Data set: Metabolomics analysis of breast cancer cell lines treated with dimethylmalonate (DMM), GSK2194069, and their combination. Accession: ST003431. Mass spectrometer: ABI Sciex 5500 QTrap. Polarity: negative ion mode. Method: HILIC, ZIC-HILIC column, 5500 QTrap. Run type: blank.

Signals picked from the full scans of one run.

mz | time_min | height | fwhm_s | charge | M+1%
93.035 | 0.55 | 1.2e3 | 25 | - | -
269.249 | 0.85 | 2.9e3 | 11 | - | -
227.202 | 0.96 | 2.4e3 | 5 | - | -
253.217 | 1.00 | 1.9e3 | 4 | - | -
227.202 | 1.05 | 3.4e3 | 3 | - | -
255.230 | 1.33 | 4.4e4 | 57 | - | -
253.217 | 1.38 | 2.9e3 | 15 | - | -
227.202 | 1.41 | 4.5e3 | 15 | - | -
269.249 | 1.63 | 3.8e3 | 7 | - | -
253.217 | 1.71 | 2.3e3 | 8 | - | -
253.217 | 1.88 | 1.4e3 | 7 | - | -
227.202 | 1.95 | 2.4e3 | 5 | - | -
59.014 | 2.61 | 1.1e6 | 90 | - | -
73.030 | 2.81 | 4.1e5 | 7 | - | -
88.052 | 2.81 | 5.7e4 | 8 | - | -
87.009 | 2.95 | 1.2e3 | 10 | - | -
78.960 | 4.13 | 2.5e2 | 9 | - | -
88.040 | 4.58 | 1.1e4 | 104 | - | -
78.960 | 4.67 | 3.3e2 | 12 | - | -
78.960 | 5.37 | 5.2e2 | 3 | - | -
78.960 | 5.72 | 4.2e2 | 5 | - | -
78.960 | 5.97 | 7.3e2 | 4 | - | -
102.056 | 6.01 | 5.0e3 | 11 | - | -
120.012 | 6.23 | 8.4e3 | 34 | - | -
88.040 | 6.31 | 9.3e3 | 9 | - | -
128.035 | 6.43 | 5.2e2 | 8 | - | -
88.040 | 6.45 | 8.5e3 | 5 | - | -
99.009 | 6.54 | 4.4e3 | 12 | - | -
102.056 | 6.54 | 4.0e3 | 8 | - | -
88.040 | 6.56 | 1.4e4 | 5 | - | -
78.960 | 6.56 | 2.4e2 | 17 | - | -
88.040 | 6.72 | 5.8e3 | 3 | - | -
71.014 | 6.74 | 2.0e4 | 4 | - | -
74.007 | 6.79 | 7.0e2 | 6 | - | -
71.014 | 6.82 | 1.5e4 | 4 | - | -
88.040 | 6.89 | 7.5e3 | 19 | - | -
88.040 | 6.95 | 5.2e3 | 4 | - | -
71.014 | 7.00 | 1.9e4 | 4 | - | -
71.014 | 7.18 | 2.3e4 | 14 | - | -
120.012 | 7.23 | 2.8e4 | 4 | - | -
